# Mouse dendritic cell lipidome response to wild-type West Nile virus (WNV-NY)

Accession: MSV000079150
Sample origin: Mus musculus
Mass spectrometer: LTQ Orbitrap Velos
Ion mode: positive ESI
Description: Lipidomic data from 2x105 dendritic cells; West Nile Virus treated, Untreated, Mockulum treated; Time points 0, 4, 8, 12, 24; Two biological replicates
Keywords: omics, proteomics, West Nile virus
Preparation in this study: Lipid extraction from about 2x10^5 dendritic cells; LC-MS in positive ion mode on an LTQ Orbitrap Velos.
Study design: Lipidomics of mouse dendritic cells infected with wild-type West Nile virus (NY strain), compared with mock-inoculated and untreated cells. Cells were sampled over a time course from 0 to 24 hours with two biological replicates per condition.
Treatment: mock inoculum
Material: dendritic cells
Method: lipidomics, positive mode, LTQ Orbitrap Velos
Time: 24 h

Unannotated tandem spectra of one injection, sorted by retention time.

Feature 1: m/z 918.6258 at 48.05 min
311.1710 | 23% / 612.2667 | 17% / 637.4083 | 100% / 663.3398 | 39% / 710.2458 | 25% / 736.0015 | 19% / 760.5663 | 17% / 775.8544 | 39% / 812.7590 | 19% / 862.4001 | 21% / 873.7157 | 20% / 898.2971 | 22% / 900.5599 | 29% / 901.6498 | 19%

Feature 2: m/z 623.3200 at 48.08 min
147.1186 | 5% / 148.1219 | 3% / 189.1658 | 2% / 239.0494 | 1% / 245.0002 | 5% / 295.1129 | 2% / 296.1161 | 2% / 321.0321 | 2% / 377.0953 | 3% / 378.0985 | 4% / 433.1593 | 18% / 434.1623 | 32% / 435.1651 | 15% / 623.3245 | 100%

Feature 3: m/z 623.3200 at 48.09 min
336.2038 | 7% / 377.1045 | 9% / 378.1296 | 10% / 417.1953 | 57% / 433.1599 | 64% / 434.1763 | 100% / 435.1537 | 21% / 454.1471 | 8% / 509.2724 | 7% / 510.2326 | 25% / 511.2182 | 23% / 566.2992 | 37% / 567.2822 | 59% / 623.3143 | 99%

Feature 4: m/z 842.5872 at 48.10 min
559.5245 | 75% / 560.7139 | 69% / 566.6399 | 43% / 571.6007 | 81% / 572.5955 | 50% / 585.6216 | 100% / 586.6418 | 97% / 587.6517 | 95% / 600.6246 | 62% / 624.4531 | 89% / 688.2677 | 48% / 703.3627 | 46% / 824.6497 | 63% / 825.4712 | 57%

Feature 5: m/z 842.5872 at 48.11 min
321.8380 | 38% / 500.0415 | 44% / 523.6902 | 37% / 559.4465 | 44% / 571.5383 | 39% / 585.6591 | 100% / 586.5696 | 58% / 587.5045 | 45% / 599.5276 | 60% / 785.5269 | 44% / 787.4161 | 42% / 790.8140 | 41% / 824.3191 | 45% / 825.4354 | 72%

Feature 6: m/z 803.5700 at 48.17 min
182.1930 | 5% / 203.2117 | 9% / 204.1799 | 7% / 219.1357 | 100% / 220.1271 | 84% / 221.1511 | 26% / 325.3935 | 6% / 560.4183 | 5% / 562.3024 | 5% / 729.4912 | 6% / 730.5839 | 14% / 784.4166 | 7% / 785.5157 | 15% / 786.5819 | 55%

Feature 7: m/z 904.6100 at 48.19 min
551.5034 | 14% / 603.6732 | 46% / 604.7260 | 57% / 605.6862 | 100% / 622.5355 | 17% / 623.5414 | 9% / 624.6180 | 21% / 633.6295 | 14% / 647.6185 | 10% / 709.3458 | 18% / 800.7595 | 10% / 877.6161 | 14% / 886.1912 | 13% / 887.7344 | 60%

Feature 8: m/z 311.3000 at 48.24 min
137.1247 | 6% / 151.1075 | 7% / 199.2305 | 9% / 213.2594 | 10% / 219.2273 | 8% / 239.2391 | 72% / 241.3028 | 9% / 255.2277 | 14% / 257.2756 | 61% / 265.2928 | 6% / 269.1792 | 5% / 276.2876 | 39% / 293.2921 | 100% / 294.3120 | 69%

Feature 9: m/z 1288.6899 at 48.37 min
667.3351 | 19% / 668.2871 | 37% / 683.3898 | 59% / 684.3110 | 100% / 685.2442 | 6%

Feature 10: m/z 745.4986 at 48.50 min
203.1115 | 8% / 219.0738 | 100% / 604.6239 | 4% / 672.5032 | 10% / 677.3534 | 4% / 689.3781 | 11% / 727.3175 | 7% / 728.3768 | 34%

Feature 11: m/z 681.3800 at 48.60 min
621.4536 | 14% / 622.4500 | 100% / 623.6728 | 4% / 628.4321 | 5% / 663.5891 | 7%

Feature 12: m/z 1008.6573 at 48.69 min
368.6792 | 54% / 644.4493 | 78% / 648.4707 | 83% / 683.3397 | 68% / 691.4357 | 70% / 819.7190 | 58% / 825.7552 | 84% / 951.5447 | 89% / 952.7596 | 92% / 964.6866 | 62% / 978.9771 | 77% / 985.8403 | 50% / 991.5513 | 100% / 992.4899 | 60%

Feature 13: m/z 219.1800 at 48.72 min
95.0504 | 2% / 105.0461 | 2% / 141.0022 | 13% / 203.1454 | 3% / 219.1770 | 100%

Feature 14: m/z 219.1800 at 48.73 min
77.0661 | 6% / 105.0761 | 4% / 121.1264 | 7% / 123.1554 | 8% / 135.1184 | 17% / 141.0103 | 100% / 158.9391 | 6% / 177.1758 | 26% / 201.1665 | 40%

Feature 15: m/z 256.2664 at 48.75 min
97.0579 | 11% / 142.0114 | 10% / 158.1788 | 21% / 178.1626 | 12% / 179.9364 | 10% / 181.1555 | 29% / 186.1504 | 31% / 201.1220 | 12% / 202.1159 | 15% / 210.2673 | 12% / 214.0607 | 12% / 228.2269 | 40% / 238.2434 | 100% / 239.2266 | 43%

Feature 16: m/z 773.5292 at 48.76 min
133.0870 | 7% / 163.1124 | 5% / 172.7874 | 4% / 174.9336 | 4% / 184.0757 | 32% / 219.1764 | 100% / 325.3249 | 23% / 410.4932 | 4% / 425.1673 | 4% / 639.1811 | 4%

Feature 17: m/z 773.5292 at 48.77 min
203.1331 | 6% / 219.1433 | 100% / 325.3733 | 20% / 412.4261 | 9% / 539.3583 | 6% / 540.4424 | 7% / 545.5508 | 9% / 644.5257 | 10% / 715.5364 | 7% / 729.4578 | 6% / 741.6639 | 6% / 743.1921 | 9% / 755.5812 | 31% / 756.6868 | 46%

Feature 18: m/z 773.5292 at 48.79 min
184.2136 | 9% / 203.1922 | 6% / 219.1128 | 100% / 504.2887 | 7% / 517.5562 | 8% / 531.8883 | 8% / 554.4912 | 6% / 672.4480 | 6% / 715.2961 | 8% / 717.4293 | 9% / 738.8956 | 7% / 754.7994 | 11% / 755.6495 | 36% / 756.7568 | 48%

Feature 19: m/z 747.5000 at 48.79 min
91.9474 | 6% / 111.9424 | 5% / 137.8382 | 6% / 145.1116 | 5% / 184.0753 | 100% / 185.0787 | 13% / 193.1803 | 7% / 196.1112 | 6% / 219.1767 | 23% / 220.1803 | 9% / 281.9482 | 8% / 309.0060 | 6% / 747.4893 | 7%

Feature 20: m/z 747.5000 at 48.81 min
184.0434 | 6% / 203.1113 | 10% / 204.1362 | 6% / 219.1193 | 100% / 220.0635 | 96% / 221.0832 | 32% / 606.5247 | 11% / 672.7103 | 4% / 673.6610 | 5% / 674.4172 | 21% / 689.5155 | 5% / 729.6644 | 26% / 730.5111 | 63%

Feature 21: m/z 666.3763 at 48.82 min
271.2085 | 7% / 279.1173 | 8% / 335.1809 | 10% / 433.1590 | 5% / 453.1270 | 7% / 509.1907 | 38% / 565.2542 | 16% / 621.3171 | 100%

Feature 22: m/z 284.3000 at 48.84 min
88.1074 | 5% / 114.0461 | 6% / 116.1256 | 8% / 123.1480 | 6% / 129.0693 | 6% / 136.1288 | 7% / 150.1176 | 7% / 214.2517 | 8% / 228.2335 | 5% / 248.3029 | 19% / 249.2705 | 82% / 256.1675 | 6% / 266.3058 | 27% / 267.3022 | 100%

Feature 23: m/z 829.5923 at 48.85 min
203.0647 | 5% / 219.0987 | 100% / 572.5040 | 4% / 573.5054 | 17% / 770.5791 | 6% / 784.6545 | 5% / 811.6708 | 5%

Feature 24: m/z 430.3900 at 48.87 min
156.1000 | 7% / 174.0730 | 51% / 297.2616 | 100% / 318.8727 | 6% / 320.8964 | 11% / 412.3877 | 11% / 430.3957 | 23%

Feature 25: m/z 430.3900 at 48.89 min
156.0945 | 7% / 174.0920 | 57% / 297.2811 | 100% / 318.8787 | 6% / 320.8759 | 11% / 412.3862 | 12%

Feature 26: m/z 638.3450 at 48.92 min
393.0938 | 5% / 509.1877 | 4% / 525.1847 | 9% / 526.1891 | 23% / 581.2486 | 14% / 582.2521 | 100%

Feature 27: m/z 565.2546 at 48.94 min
215.1134 | 5% / 271.2355 | 12% / 279.1123 | 6% / 335.1725 | 19% / 453.1399 | 8% / 509.1986 | 100%

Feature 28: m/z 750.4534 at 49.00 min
314.0544 | 36% / 370.1591 | 13% / 532.2899 | 100% / 533.2968 | 4% / 588.3597 | 6% / 750.4480 | 57%

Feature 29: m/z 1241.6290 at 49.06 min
621.3834 | 100% / 849.3805 | 20% / 888.7484 | 22% / 892.9116 | 21% / 969.9832 | 14% / 1006.9130 | 24% / 1024.7438 | 28% / 1027.1394 | 14% / 1127.6873 | 13% / 1156.7245 | 18% / 1197.7427 | 10% / 1210.9067 | 14% / 1224.4987 | 17% / 1241.6208 | 38%

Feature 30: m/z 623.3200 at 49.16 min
147.1185 | 6% / 148.1219 | 4% / 190.1692 | 2% / 239.0496 | 2% / 245.0001 | 5% / 295.1124 | 2% / 296.1160 | 2% / 321.0318 | 2% / 377.0954 | 4% / 378.0989 | 4% / 433.1590 | 20% / 434.1622 | 34% / 435.1650 | 15% / 623.3243 | 100%

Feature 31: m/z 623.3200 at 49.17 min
352.1795 | 6% / 361.1703 | 6% / 377.0935 | 12% / 378.1000 | 11% / 417.1713 | 39% / 433.1752 | 58% / 434.1926 | 100% / 435.1818 | 21% / 454.1598 | 7% / 509.2815 | 6% / 510.2240 | 20% / 511.2293 | 17% / 566.3101 | 29% / 567.3010 | 42%

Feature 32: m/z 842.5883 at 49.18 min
559.6532 | 55% / 571.5225 | 86% / 573.6760 | 58% / 585.5396 | 100% / 586.6627 | 94% / 587.5687 | 73% / 588.6222 | 41% / 599.6215 | 34% / 784.6858 | 36% / 786.4746 | 35% / 787.6803 | 39% / 823.8136 | 45% / 824.7314 | 95% / 825.8083 | 34%

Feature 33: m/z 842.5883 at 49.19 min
311.3269 | 38% / 554.6079 | 36% / 559.5012 | 57% / 560.5594 | 56% / 571.7756 | 38% / 572.5728 | 65% / 585.6222 | 100% / 587.2789 | 96% / 599.5626 | 40% / 600.4670 | 42% / 736.4707 | 32% / 783.5250 | 56% / 824.7262 | 54% / 825.8577 | 55%

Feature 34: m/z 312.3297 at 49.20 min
84.9924 | 10% / 88.1234 | 30% / 95.1175 | 8% / 125.1264 | 8% / 152.1652 | 8% / 163.1818 | 13% / 192.2424 | 9% / 200.2497 | 15% / 240.2346 | 23% / 256.2857 | 42% / 258.3241 | 12% / 280.3523 | 17% / 294.3355 | 100% / 295.2848 | 79%

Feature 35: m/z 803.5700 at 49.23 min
203.1384 | 6% / 204.1397 | 4% / 219.1142 | 100% / 220.0961 | 80% / 221.2169 | 18% / 562.3423 | 4% / 729.4850 | 6% / 730.4805 | 12% / 785.7638 | 17% / 786.6334 | 47%

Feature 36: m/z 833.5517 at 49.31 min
163.1136 | 32% / 184.0754 | 10% / 219.1767 | 100% / 362.1749 | 19% / 468.2164 | 5%

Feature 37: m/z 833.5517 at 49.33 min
219.1308 | 7% / 542.1998 | 6% / 648.3636 | 12% / 686.4187 | 22% / 704.3738 | 100% / 742.4930 | 9% / 760.4885 | 16%

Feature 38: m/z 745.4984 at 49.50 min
134.0180 | 17% / 184.0754 | 99% / 205.2512 | 18% / 217.8669 | 18% / 219.1766 | 69% / 408.7309 | 18% / 514.5968 | 17% / 515.7513 | 21% / 556.4908 | 18% / 603.2848 | 95% / 645.2921 | 20% / 677.0403 | 21% / 689.3611 | 100% / 690.3782 | 21%

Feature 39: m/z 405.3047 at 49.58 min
99.0344 | 38% / 113.1235 | 46% / 127.1053 | 47% / 141.1712 | 47% / 148.9650 | 44% / 247.1339 | 100% / 261.1227 | 57% / 265.2238 | 10% / 275.1911 | 47% / 279.1954 | 16% / 289.1799 | 47% / 293.2535 | 23% / 307.3075 | 21% / 387.3670 | 94%

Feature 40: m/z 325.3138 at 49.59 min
95.0867 | 43% / 97.1024 | 30% / 109.1025 | 37% / 111.1180 | 15% / 123.1181 | 30% / 137.1340 | 13% / 151.1494 | 8% / 235.2449 | 8% / 253.2560 | 9% / 257.2504 | 11% / 269.1580 | 5% / 271.2662 | 39% / 307.3011 | 5% / 325.3114 | 100%

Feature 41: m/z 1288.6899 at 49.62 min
667.2578 | 31% / 668.2189 | 23% / 669.2906 | 8% / 683.2478 | 92% / 684.2646 | 100% / 889.1256 | 7% / 1237.3954 | 4%

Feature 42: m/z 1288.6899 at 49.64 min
667.3733 | 31% / 668.3947 | 24% / 683.2958 | 63% / 684.2986 | 100% / 685.1848 | 27% / 872.2977 | 6% / 935.4702 | 9% / 936.4581 | 9% / 999.3203 | 5% / 1046.2496 | 5% / 1104.8640 | 5% / 1187.9601 | 5%

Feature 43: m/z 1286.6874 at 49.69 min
291.3362 | 11% / 667.5262 | 11% / 683.4182 | 100% / 697.6361 | 11% / 750.7684 | 20% / 797.5869 | 17% / 844.6141 | 10% / 935.5916 | 12% / 1030.8125 | 26% / 1122.3044 | 10% / 1137.6045 | 12% / 1201.1888 | 10% / 1216.3629 | 13% / 1254.7705 | 16%

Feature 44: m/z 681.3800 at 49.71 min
397.1504 | 12% / 511.4380 | 5% / 621.4173 | 19% / 622.3300 | 100% / 625.2508 | 6% / 645.5980 | 6% / 663.3148 | 15%

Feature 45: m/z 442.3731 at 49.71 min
387.1193 | 100% / 442.3736 | 12%

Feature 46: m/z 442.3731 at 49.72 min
313.2469 | 9% / 369.2820 | 16% / 387.0531 | 40% / 397.3042 | 12% / 407.3970 | 4% / 424.4056 | 100% / 425.4199 | 35%

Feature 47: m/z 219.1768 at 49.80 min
121.1536 | 6% / 134.9765 | 18% / 141.0141 | 46% / 159.0653 | 27% / 163.1691 | 100% / 177.1911 | 7% / 191.1017 | 13% / 203.1721 | 29%

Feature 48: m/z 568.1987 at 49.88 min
283.3126 | 32% / 311.3505 | 51% / 336.2146 | 13% / 338.2969 | 14% / 371.1009 | 24% / 496.5759 | 25% / 508.3241 | 14% / 510.5931 | 21% / 511.3371 | 30% / 512.2834 | 100% / 519.2513 | 62% / 523.5875 | 32% / 550.5169 | 44% / 551.4819 | 97%

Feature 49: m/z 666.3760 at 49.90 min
271.2087 | 7% / 279.1175 | 9% / 335.1806 | 11% / 433.1590 | 4% / 453.1274 | 6% / 509.1911 | 38% / 565.2543 | 17% / 621.3174 | 100%

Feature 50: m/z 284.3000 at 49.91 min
88.1028 | 7% / 127.1155 | 5% / 157.1619 | 6% / 165.1494 | 6% / 171.1774 | 5% / 172.1569 | 5% / 185.1277 | 5% / 199.2118 | 4% / 228.2327 | 4% / 247.2422 | 8% / 249.2989 | 37% / 266.2444 | 29% / 267.2321 | 100%

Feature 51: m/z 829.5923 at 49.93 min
203.1296 | 8% / 219.0898 | 100% / 219.9171 | 5% / 559.4708 | 5% / 572.7725 | 7% / 573.5067 | 26% / 574.4972 | 7% / 769.6132 | 5% / 783.8904 | 6% / 811.2341 | 10% / 812.4143 | 14%

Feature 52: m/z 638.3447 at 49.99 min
370.9817 | 5% / 393.0925 | 10% / 394.0949 | 5% / 509.1693 | 11% / 510.3353 | 5% / 525.1907 | 8% / 526.1909 | 26% / 565.2421 | 7% / 581.2539 | 16% / 582.2521 | 100%

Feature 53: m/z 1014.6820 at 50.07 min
357.7679 | 43% / 408.3508 | 52% / 425.2842 | 40% / 503.7580 | 90% / 582.6406 | 47% / 590.5334 | 51% / 598.5125 | 46% / 616.6362 | 100% / 623.4100 | 51% / 716.5062 | 39% / 732.5153 | 45% / 848.8574 | 46% / 996.5023 | 50% / 999.4445 | 52%

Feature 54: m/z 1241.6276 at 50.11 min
485.3937 | 16% / 621.4321 | 100% / 639.4291 | 23% / 705.6084 | 26% / 763.6346 | 21% / 847.7195 | 20% / 953.9158 | 18% / 955.7716 | 18% / 1069.3058 | 24% / 1131.2582 | 18% / 1168.9529 | 31% / 1200.3738 | 20% / 1209.1740 | 27% / 1223.9542 | 27%

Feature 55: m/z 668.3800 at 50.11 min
336.1845 | 5% / 510.1947 | 10% / 511.1970 | 15% / 566.2574 | 6% / 567.2603 | 16% / 622.3207 | 13% / 623.3242 | 100%

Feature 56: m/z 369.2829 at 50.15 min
85.0818 | 20% / 161.1626 | 20% / 189.1087 | 16% / 233.2633 | 21% / 243.1131 | 34% / 257.2291 | 29% / 259.2319 | 21% / 267.1445 | 18% / 285.2505 | 22% / 297.3371 | 30% / 313.3762 | 32% / 324.3892 | 31% / 327.2189 | 42% / 351.3756 | 100%

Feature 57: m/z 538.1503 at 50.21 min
253.2900 | 13% / 254.3019 | 7% / 281.2368 | 82% / 282.2458 | 40% / 283.2095 | 8% / 292.2658 | 8% / 299.2319 | 24% / 309.3232 | 16% / 465.3898 | 11% / 478.5674 | 7% / 482.3458 | 10% / 505.1485 | 24% / 519.6688 | 25% / 521.0884 | 100%

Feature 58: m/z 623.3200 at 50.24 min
147.1186 | 6% / 148.1219 | 3% / 189.1658 | 2% / 190.1692 | 2% / 245.0002 | 5% / 295.1130 | 2% / 296.1170 | 2% / 321.0333 | 2% / 377.0958 | 4% / 378.0986 | 4% / 433.1591 | 20% / 434.1623 | 32% / 435.1650 | 14% / 623.3243 | 100%

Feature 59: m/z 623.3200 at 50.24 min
352.2141 | 7% / 361.1269 | 8% / 377.1117 | 13% / 378.1211 | 10% / 417.1997 | 40% / 433.1928 | 64% / 434.1953 | 98% / 435.1798 | 24% / 454.2037 | 9% / 510.2620 | 22% / 511.2465 | 18% / 566.3256 | 30% / 567.3096 | 50% / 623.3292 | 100%

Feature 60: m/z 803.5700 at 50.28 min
203.1561 | 6% / 219.1305 | 100% / 220.1508 | 80% / 221.1341 | 20% / 729.4624 | 5% / 730.4482 | 13% / 784.6721 | 6% / 786.3724 | 47%

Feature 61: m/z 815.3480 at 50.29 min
116.9693 | 30% / 184.0752 | 10% / 195.0382 | 100%

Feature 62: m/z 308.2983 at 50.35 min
149.9769 | 11% / 205.1424 | 9% / 212.1822 | 12% / 224.2019 | 10% / 226.1742 | 19% / 249.2253 | 13% / 252.3012 | 15% / 264.2393 | 9% / 273.1965 | 15% / 279.7452 | 25% / 286.2781 | 14% / 289.2214 | 13% / 290.2746 | 81% / 291.3377 | 100%

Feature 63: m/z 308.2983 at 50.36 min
95.0397 | 9% / 168.1739 | 9% / 208.2050 | 12% / 236.0969 | 8% / 240.2286 | 7% / 250.2675 | 8% / 262.2032 | 12% / 263.2953 | 13% / 265.1790 | 10% / 266.2028 | 27% / 278.1844 | 8% / 290.3162 | 100% / 291.2773 | 73% / 293.1483 | 8%

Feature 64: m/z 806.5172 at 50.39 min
152.0084 | 5% / 184.0754 | 7% / 219.1766 | 4% / 241.1591 | 3% / 370.1779 | 18% / 535.4785 | 1% / 588.3474 | 14% / 806.5164 | 100%

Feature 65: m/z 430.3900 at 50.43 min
156.1093 | 6% / 174.0909 | 66% / 297.2678 | 100% / 318.8692 | 5% / 320.9685 | 9% / 412.4010 | 15%

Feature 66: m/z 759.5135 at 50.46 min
184.0753 | 100% / 185.0792 | 13% / 219.1759 | 10% / 314.3087 | 67% / 325.3234 | 8%

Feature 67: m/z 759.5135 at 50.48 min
184.0676 | 9% / 203.0804 | 5% / 219.1172 | 100% / 314.3378 | 5% / 325.3582 | 5% / 504.1779 | 5% / 574.3114 | 4% / 686.3929 | 13% / 703.4243 | 6% / 742.3055 | 59%

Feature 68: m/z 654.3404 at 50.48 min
117.0114 | 100% / 147.0226 | 16% / 189.0335 | 40% / 211.0533 | 15% / 241.0653 | 31% / 245.0968 | 47% / 246.1010 | 19% / 323.1809 | 16% / 353.1902 | 25% / 354.1946 | 24% / 391.1122 | 23% / 392.1136 | 19% / 447.1769 | 21% / 448.1778 | 27%

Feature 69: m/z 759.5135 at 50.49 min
177.0567 | 5% / 184.0097 | 11% / 219.1016 | 100% / 314.3804 | 7% / 518.2358 | 5% / 602.3239 | 4% / 686.4824 | 13% / 703.5991 | 5% / 742.3829 | 51%

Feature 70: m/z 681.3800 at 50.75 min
621.2477 | 12% / 622.3724 | 100% / 623.3947 | 4% / 646.2054 | 5% / 663.5499 | 9%

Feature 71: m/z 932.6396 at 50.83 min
415.8166 | 19% / 574.1821 | 24% / 595.6559 | 17% / 603.6633 | 27% / 621.4147 | 18% / 633.6558 | 62% / 635.4462 | 16% / 661.7040 | 100% / 675.0464 | 27% / 676.3694 | 38% / 713.7122 | 30% / 714.6504 | 35% / 915.4331 | 25% / 916.3586 | 30%

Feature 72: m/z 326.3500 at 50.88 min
137.0564 | 1% / 239.2236 | 4% / 240.2520 | 12% / 251.0273 | 3% / 253.2515 | 2% / 257.2733 | 1% / 258.3226 | 7% / 270.2181 | 4% / 271.3382 | 7% / 272.2399 | 19% / 276.1101 | 1% / 308.3132 | 7% / 309.2538 | 2% / 326.3523 | 100%

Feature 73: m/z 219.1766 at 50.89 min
89.0260 | 6% / 99.1108 | 7% / 121.0679 | 5% / 135.1257 | 22% / 140.9093 | 100% / 149.1054 | 38% / 159.0970 | 23% / 161.8638 | 4% / 163.1836 | 38% / 175.1703 | 11% / 177.1175 | 7% / 190.9479 | 5% / 201.2212 | 32% / 203.2000 | 32%

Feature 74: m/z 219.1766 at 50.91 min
77.1005 | 4% / 135.0522 | 8% / 140.9998 | 100% / 149.0502 | 22% / 163.2013 | 54% / 177.2171 | 20% / 201.2121 | 39% / 203.1714 | 26% / 216.0779 | 6%

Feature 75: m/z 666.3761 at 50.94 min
271.2088 | 7% / 279.1178 | 8% / 335.1811 | 11% / 433.1596 | 5% / 453.1287 | 7% / 509.1910 | 38% / 565.2548 | 17% / 621.3175 | 100%

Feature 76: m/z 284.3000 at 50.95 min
116.0169 | 6% / 200.2519 | 5% / 249.2356 | 45% / 266.2467 | 43% / 267.2919 | 100%

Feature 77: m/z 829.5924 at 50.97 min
203.0831 | 6% / 219.1297 | 100% / 535.2571 | 6% / 536.2310 | 5% / 546.5121 | 8% / 547.4983 | 19% / 548.4943 | 11% / 572.6622 | 6% / 573.6101 | 18% / 574.6117 | 8% / 622.4016 | 10% / 623.2858 | 6% / 811.8329 | 8% / 812.6279 | 5%

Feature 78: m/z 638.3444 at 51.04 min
130.0813 | 5% / 162.0323 | 6% / 164.8091 | 5% / 228.8761 | 6% / 258.1486 | 6% / 397.0443 | 6% / 410.9805 | 6% / 431.9102 | 6% / 453.1082 | 10% / 514.3326 | 5% / 525.1815 | 12% / 526.1876 | 22% / 581.2428 | 17% / 582.2520 | 100%

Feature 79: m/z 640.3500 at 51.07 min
387.2952 | 4% / 388.2332 | 5% / 433.1370 | 13% / 434.1633 | 16% / 583.3004 | 10% / 584.2784 | 39% / 623.3127 | 100%

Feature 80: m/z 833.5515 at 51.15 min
107.0504 | 57% / 163.1135 | 100% / 213.0932 | 13% / 219.1766 | 80% / 380.1853 | 10% / 486.2285 | 27% / 498.2288 | 20% / 546.2653 | 6% / 592.2717 | 20%

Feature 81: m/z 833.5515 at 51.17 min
592.2281 | 100% / 646.8944 | 4% / 648.2687 | 84% / 704.3002 | 32%

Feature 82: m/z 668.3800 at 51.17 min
336.1838 | 4% / 510.1944 | 10% / 511.1962 | 15% / 566.2570 | 6% / 567.2599 | 17% / 622.3204 | 12% / 623.3238 | 100%

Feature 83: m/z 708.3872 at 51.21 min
184.0751 | 39% / 185.0782 | 10% / 335.1794 | 8% / 433.1592 | 7% / 453.1239 | 10% / 495.2709 | 32% / 509.1907 | 41% / 551.3347 | 65% / 565.2480 | 13% / 607.3964 | 43% / 621.3162 | 100% / 621.7673 | 4% / 663.4597 | 11% / 667.2397 | 7%

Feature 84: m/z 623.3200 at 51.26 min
147.1184 | 5% / 148.1217 | 4% / 189.1658 | 2% / 245.0002 | 5% / 295.1129 | 2% / 296.1164 | 2% / 321.0317 | 2% / 377.0949 | 3% / 378.0992 | 3% / 379.1000 | 2% / 433.1589 | 17% / 434.1620 | 33% / 435.1649 | 15% / 623.3241 | 100%

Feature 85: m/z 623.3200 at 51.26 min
336.2054 | 8% / 377.1418 | 12% / 378.1356 | 10% / 417.2175 | 57% / 423.4099 | 13% / 433.2017 | 66% / 434.2132 | 100% / 435.2138 | 25% / 454.1824 | 11% / 509.2189 | 8% / 510.2629 | 30% / 511.2807 | 27% / 566.3740 | 40% / 567.3352 | 72%

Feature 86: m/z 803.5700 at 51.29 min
203.1642 | 10% / 204.1622 | 6% / 219.1164 | 100% / 220.1420 | 86% / 221.1540 | 17% / 730.3639 | 17% / 785.7001 | 15% / 786.5421 | 42%

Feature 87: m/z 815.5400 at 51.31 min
116.9693 | 19% / 184.0757 | 5% / 195.0383 | 100% / 219.1767 | 35% / 233.1559 | 4% / 334.1787 | 9%

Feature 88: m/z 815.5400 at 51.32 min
194.9756 | 43% / 203.1608 | 8% / 219.1125 | 100% / 552.4014 | 10% / 580.2336 | 5% / 630.1461 | 4% / 770.5696 | 44% / 780.5481 | 5% / 797.9219 | 10% / 798.5685 | 27%

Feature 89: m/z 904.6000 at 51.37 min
577.7843 | 7% / 603.6411 | 70% / 604.6685 | 51% / 605.6080 | 100% / 621.7333 | 15% / 622.7556 | 7% / 624.3635 | 13% / 631.7385 | 9% / 633.6797 | 16% / 648.7385 | 7% / 742.3363 | 7% / 771.5411 | 10% / 869.8478 | 28% / 887.8037 | 61%

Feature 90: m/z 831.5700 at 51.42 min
219.0881 | 52% / 231.0835 | 100% / 516.0356 | 6% / 572.3501 | 6% / 740.5291 | 10% / 775.4629 | 46% / 796.3746 | 19% / 813.7375 | 4%

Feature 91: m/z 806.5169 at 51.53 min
152.0083 | 4% / 184.0754 | 9% / 219.1767 | 3% / 241.1590 | 3% / 370.1779 | 18% / 535.4766 | 1% / 588.3475 | 15% / 806.5164 | 100%
